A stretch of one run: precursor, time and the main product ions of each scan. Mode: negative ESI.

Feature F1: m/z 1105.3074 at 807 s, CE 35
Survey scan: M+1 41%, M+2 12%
1086.0734 (100), 874.8379 (14), 756.3402 (14), 843.8839 (7), 1066.3442 (5)

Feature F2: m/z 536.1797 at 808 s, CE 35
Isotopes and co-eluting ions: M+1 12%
191.0397 (100), 192.0963 (76), 193.0368 (71), 194.0512 (31)

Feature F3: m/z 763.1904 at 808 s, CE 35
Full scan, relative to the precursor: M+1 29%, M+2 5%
572.9103 (100), 259.1228 (82), 258.1496 (77), 556.3461 (58), 422.1626 (46), 534.7198 (45), 479.0609 (29), 405.3668 (26), 628.5871 (20), 484.3546 (19), 452.1933 (16)

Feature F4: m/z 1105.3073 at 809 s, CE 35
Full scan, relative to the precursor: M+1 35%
1086.1171 (100), 794.1546 (20), 642.1395 (12), 880.7489 (11), 875.1460 (9), 769.8555 (8), 319.2449 (7)

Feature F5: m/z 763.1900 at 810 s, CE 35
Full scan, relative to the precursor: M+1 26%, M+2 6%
422.2469 (100), 421.3207 (70), 571.1214 (60), 556.2681 (45), 534.4474 (42), 704.1691 (29), 663.2243 (23)

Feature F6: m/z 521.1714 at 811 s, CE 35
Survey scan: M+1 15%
329.1584 (100), 179.2270 (56), 441.4101 (51), 378.7495 (22), 171.8443 (9)

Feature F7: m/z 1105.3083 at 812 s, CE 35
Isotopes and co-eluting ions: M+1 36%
1086.0569 (100), 775.8984 (37), 773.9377 (19), 893.9982 (13)

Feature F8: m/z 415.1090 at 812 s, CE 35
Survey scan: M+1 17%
191.0844 (100), 223.0694 (24), 397.2216 (19), 153.1756 (13), 227.0296 (8), 213.9955 (6), 334.9812 (4)

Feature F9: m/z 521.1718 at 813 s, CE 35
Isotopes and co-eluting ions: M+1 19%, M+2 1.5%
179.1097 (100)

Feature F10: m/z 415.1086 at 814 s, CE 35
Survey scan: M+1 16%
253.1088 (100), 329.1722 (65), 387.1040 (58), 398.1782 (57), 397.1566 (54), 327.4053 (49), 283.0620 (44), 257.2992 (42), 357.0610 (34), 341.3686 (30), 214.0723 (26)

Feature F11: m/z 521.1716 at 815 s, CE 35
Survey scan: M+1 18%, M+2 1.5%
178.8643 (100), 503.0873 (96)

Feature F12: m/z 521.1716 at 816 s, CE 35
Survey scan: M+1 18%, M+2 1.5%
504.1271 (100), 393.2683 (74), 292.1753 (55), 179.0498 (50)

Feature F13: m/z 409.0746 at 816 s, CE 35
179.0548 (100), 191.0887 (52)

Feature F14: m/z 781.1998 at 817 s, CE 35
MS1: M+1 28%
439.1981 (100), 721.3047 (55), 551.0684 (34), 247.0090 (18), 589.4360 (13), 749.3443 (12), 734.4229 (12), 471.5660 (11), 674.9895 (9), 540.0495 (9), 742.0377 (8), 438.1713 (8)

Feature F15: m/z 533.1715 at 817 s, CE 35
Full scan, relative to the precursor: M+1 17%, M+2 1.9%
191.0122 (100)

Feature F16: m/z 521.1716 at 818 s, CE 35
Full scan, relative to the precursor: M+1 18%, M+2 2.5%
267.1539 (100), 504.1938 (98), 421.1744 (75), 179.9129 (60), 330.2225 (31)

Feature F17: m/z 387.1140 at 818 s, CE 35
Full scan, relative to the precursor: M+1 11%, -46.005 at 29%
341.1685 (100)

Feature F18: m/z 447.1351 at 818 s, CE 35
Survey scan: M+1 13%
190.9826 (100), 429.2762 (67), 341.4303 (60)

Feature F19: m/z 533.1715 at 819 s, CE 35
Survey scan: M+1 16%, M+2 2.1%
191.0168 (100)

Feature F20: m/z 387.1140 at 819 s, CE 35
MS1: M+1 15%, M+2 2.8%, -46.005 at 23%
341.2207 (100)

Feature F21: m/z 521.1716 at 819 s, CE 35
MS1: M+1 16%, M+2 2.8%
424.4460 (100), 495.3075 (48), 421.4642 (34)

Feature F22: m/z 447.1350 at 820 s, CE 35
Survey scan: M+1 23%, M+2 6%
273.0110 (100), 311.9200 (49), 342.9536 (41), 255.1758 (34), 242.9731 (29)

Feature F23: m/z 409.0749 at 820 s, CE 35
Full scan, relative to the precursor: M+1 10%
179.0206 (100), 191.0951 (44), 391.1892 (6), 161.1681 (6)

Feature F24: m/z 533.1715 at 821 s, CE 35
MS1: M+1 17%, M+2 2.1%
190.9723 (100)

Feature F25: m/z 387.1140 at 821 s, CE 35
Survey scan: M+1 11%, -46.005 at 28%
341.1352 (100)

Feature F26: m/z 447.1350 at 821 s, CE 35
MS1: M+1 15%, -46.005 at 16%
309.2554 (100), 273.3136 (84), 401.2918 (73), 429.3251 (64), 341.7738 (36), 411.4913 (32), 191.1315 (18), 192.2165 (15)

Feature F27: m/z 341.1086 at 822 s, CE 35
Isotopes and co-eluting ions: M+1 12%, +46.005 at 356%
178.9169 (100), 142.9266 (26), 237.0131 (21), 161.0291 (21), 112.9195 (18), 118.9257 (14), 261.0219 (11), 323.1418 (9), 148.9787 (9), 191.0617 (8), 130.9896 (8), 101.0475 (7)

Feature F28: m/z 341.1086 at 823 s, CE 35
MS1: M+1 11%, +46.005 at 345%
178.9087 (100), 237.1349 (39), 142.9782 (37), 160.9123 (26), 112.9679 (25), 191.1363 (16), 118.9357 (14), 130.8468 (12), 323.1701 (11), 261.0809 (9), 148.9924 (9), 100.9001 (6)

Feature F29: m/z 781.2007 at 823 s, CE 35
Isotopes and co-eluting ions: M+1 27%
439.0989 (100), 657.9105 (45), 589.2280 (43), 659.0711 (23), 474.5132 (21), 438.0005 (21), 551.2089 (20), 437.0687 (13), 557.2493 (10), 737.5372 (9), 262.9676 (8), 734.6896 (8), 549.3925 (7), 605.3781 (7), 405.1047 (7), 533.4263 (7), 591.3494 (6), 435.3908 (5)

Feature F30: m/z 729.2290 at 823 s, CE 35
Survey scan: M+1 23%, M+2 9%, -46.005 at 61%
499.2070 (100), 387.0036 (57), 623.5525 (28), 585.6402 (19), 541.3057 (17), 481.2298 (15), 497.2467 (14), 591.0705 (14)

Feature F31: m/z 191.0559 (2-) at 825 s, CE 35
126.9868 (100), 173.0315 (84), 84.9273 (75), 93.0174 (43), 110.9049 (32), 171.0465 (25), 108.9604 (19), 86.9815 (17), 155.0088 (8), 153.0153 (5), 58.9397 (4), 137.0143 (4)

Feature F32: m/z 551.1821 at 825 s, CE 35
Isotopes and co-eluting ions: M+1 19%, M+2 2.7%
209.0077 (100), 210.0866 (33)

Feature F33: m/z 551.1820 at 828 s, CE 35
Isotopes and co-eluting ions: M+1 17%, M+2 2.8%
209.0068 (100)

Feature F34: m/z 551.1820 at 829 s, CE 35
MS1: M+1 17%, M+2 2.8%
209.0160 (100), 210.1232 (4)

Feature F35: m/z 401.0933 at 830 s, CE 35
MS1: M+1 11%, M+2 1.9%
209.1759 (100), 223.8795 (51), 340.9240 (24), 357.4124 (22), 342.1900 (21)

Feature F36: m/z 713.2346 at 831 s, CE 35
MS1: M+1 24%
209.0784 (100), 503.2718 (53)

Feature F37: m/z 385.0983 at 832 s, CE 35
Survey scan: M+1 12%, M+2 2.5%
174.9330 (100), 209.1095 (30)

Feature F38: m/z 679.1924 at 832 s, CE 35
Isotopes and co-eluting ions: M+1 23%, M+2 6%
661.5458 (100), 635.2739 (13)

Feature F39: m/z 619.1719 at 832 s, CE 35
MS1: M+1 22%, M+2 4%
587.2419 (100), 429.2413 (98), 543.2699 (60), 471.2353 (38), 601.2730 (31), 525.3049 (10), 411.3077 (8), 453.2498 (6), 575.1690 (4)

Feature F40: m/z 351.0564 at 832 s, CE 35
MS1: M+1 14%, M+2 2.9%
175.0199 (100)

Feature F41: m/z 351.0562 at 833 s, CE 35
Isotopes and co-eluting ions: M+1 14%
174.9745 (100)

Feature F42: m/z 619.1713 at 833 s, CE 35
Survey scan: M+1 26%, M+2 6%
587.3483 (100), 429.3171 (90), 543.3389 (55), 471.2245 (35), 601.2385 (29), 525.3085 (9), 453.2663 (8), 411.2964 (7), 575.3047 (5), 317.1619 (4)

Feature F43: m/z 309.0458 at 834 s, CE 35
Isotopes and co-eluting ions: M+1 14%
272.0784 (100), 254.0911 (88), 290.0724 (73), 255.0854 (21), 178.9978 (19), 273.1374 (19), 291.1277 (15), 132.9754 (15), 162.0725 (10), 127.9929 (9), 143.0660 (9), 210.1395 (6)

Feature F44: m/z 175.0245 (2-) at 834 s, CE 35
114.9189 (100), 70.8674 (8), 112.9515 (6), 84.9876 (6)

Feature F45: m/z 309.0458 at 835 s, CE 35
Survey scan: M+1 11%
272.1252 (100), 254.0986 (84), 290.0662 (78), 273.1753 (18), 179.0954 (18), 255.1165 (17), 291.0663 (13), 162.0475 (12), 143.0766 (10), 127.9826 (8), 133.0187 (6), 210.1719 (5)

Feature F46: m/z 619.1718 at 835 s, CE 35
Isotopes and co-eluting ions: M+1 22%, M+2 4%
587.1997 (100), 429.3028 (98), 543.2553 (60), 471.3073 (34), 601.3530 (31), 525.2271 (9), 453.2209 (8), 411.1797 (8), 575.2318 (5)

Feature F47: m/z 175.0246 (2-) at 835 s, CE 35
114.8934 (100), 112.9851 (8), 71.0392 (6), 84.9608 (4), 130.9373 (4)

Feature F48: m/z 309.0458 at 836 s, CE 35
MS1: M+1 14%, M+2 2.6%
272.1360 (100), 254.1101 (89), 290.0814 (74), 179.1118 (17), 273.1099 (14), 255.1606 (14), 162.0246 (11), 291.0479 (10), 143.0177 (9), 127.9879 (8), 210.1023 (5)

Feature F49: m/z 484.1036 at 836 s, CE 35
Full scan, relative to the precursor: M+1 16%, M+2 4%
308.1349 (100), 466.2383 (44), 355.3199 (19), 175.9935 (19), 383.2726 (15), 350.0957 (15), 397.3459 (11), 422.5042 (11), 288.1963 (10), 298.3043 (10), 361.0408 (10), 366.3453 (10), 349.2556 (8), 369.2471 (7), 440.1039 (7), 261.2387 (7), 312.9020 (7), 392.9491 (6), 359.9378 (5), 260.0077 (5), 368.2179 (4), 255.0420 (4)

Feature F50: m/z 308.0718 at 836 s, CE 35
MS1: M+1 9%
272.1241 (100), 254.0799 (91), 290.0716 (69), 179.0101 (20), 128.0367 (11), 142.9979 (10), 161.9530 (8), 210.1717 (5)

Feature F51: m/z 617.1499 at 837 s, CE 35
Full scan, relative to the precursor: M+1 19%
308.0993 (100), 309.1759 (96), 342.0889 (50), 487.2343 (50), 598.2005 (45), 273.0757 (43), 343.0927 (32), 272.0991 (30), 307.0610 (17), 486.1201 (17), 254.0796 (12), 306.2427 (10), 290.0904 (8), 291.1693 (8), 255.0577 (7)

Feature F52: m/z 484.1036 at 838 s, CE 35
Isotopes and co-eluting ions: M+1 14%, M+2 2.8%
308.1915 (100), 383.2707 (15), 346.1520 (14), 466.2800 (10), 254.1740 (8), 349.2085 (8), 424.1950 (7), 423.2865 (6), 380.4362 (6), 306.3610 (6), 438.1195 (5), 436.4631 (5)

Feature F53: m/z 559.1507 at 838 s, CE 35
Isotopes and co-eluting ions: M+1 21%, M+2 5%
443.1677 (100), 524.5792 (69), 430.4109 (51), 305.1647 (29), 347.1648 (28), 383.3038 (23), 435.3995 (15)

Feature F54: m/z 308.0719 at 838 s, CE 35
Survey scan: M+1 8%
272.1024 (100), 254.0627 (95), 290.0233 (66), 179.0621 (17), 161.9299 (9), 142.9391 (9), 128.0070 (8), 210.1409 (7)

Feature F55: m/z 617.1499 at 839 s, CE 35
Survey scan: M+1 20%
308.1547 (100), 309.1494 (76), 487.2221 (52), 343.1309 (46), 342.1269 (45), 273.1331 (41), 598.2211 (33), 272.1567 (31), 486.1742 (17), 310.2139 (16), 306.3386 (16), 254.1671 (13), 255.2168 (12), 599.2094 (11), 290.1086 (7), 488.2356 (6), 291.2421 (6), 178.9766 (6), 211.1328 (5)

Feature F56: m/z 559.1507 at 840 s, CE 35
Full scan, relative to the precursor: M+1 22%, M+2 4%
529.1899 (100), 383.4047 (63), 435.9661 (59), 397.4561 (52), 523.7141 (42), 493.3741 (41), 271.9808 (35), 295.1883 (33), 347.2255 (32), 301.0941 (30), 429.2377 (26), 286.3063 (21), 540.9855 (21), 349.2975 (13), 306.2233 (10)

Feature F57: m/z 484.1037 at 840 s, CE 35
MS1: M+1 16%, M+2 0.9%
308.1658 (100), 346.3115 (44), 290.1049 (42), 438.1224 (39), 383.6532 (27), 466.1881 (25), 350.2358 (24), 400.0838 (18), 397.0902 (14), 348.3166 (11), 465.3680 (8), 422.5002 (8), 349.2316 (7), 424.1727 (5)

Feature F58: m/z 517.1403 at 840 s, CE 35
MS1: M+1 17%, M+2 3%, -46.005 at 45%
306.2826 (100), 429.9623 (59), 499.3389 (37), 270.7488 (18), 369.7028 (17), 429.1842 (15), 395.4015 (11), 305.3726 (10), 384.0800 (10), 341.1886 (8), 308.9175 (7), 427.1181 (7), 487.4436 (7), 173.8706 (7), 169.1024 (6)

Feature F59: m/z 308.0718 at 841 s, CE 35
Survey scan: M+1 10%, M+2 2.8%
272.1179 (100), 254.0826 (95), 290.1041 (64), 179.0545 (16), 161.9157 (11), 143.0353 (11), 127.9998 (7)

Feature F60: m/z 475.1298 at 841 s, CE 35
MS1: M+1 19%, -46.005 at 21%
337.1914 (100), 457.2747 (30), 298.9764 (28), 385.2281 (23), 456.5121 (18), 359.1145 (15), 175.1693 (13), 349.3856 (11), 331.1862 (10), 429.3667 (9), 431.6774 (7), 211.1291 (6), 394.4786 (6), 388.0733 (6), 375.0922 (6), 328.1671 (5), 132.9091 (5), 439.2970 (5), 425.2882 (4)

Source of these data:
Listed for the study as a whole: Petroselinum crispum, blank sample
MS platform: LTQ-FT (Thermo Fisher Scientific)
Sample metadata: treatment: cultivation shelf grown, 34S labeled; cultivar: Paramount; tissue: shoot; organism: Petroselinum crispum
Project: LC-MS analysis of parsley
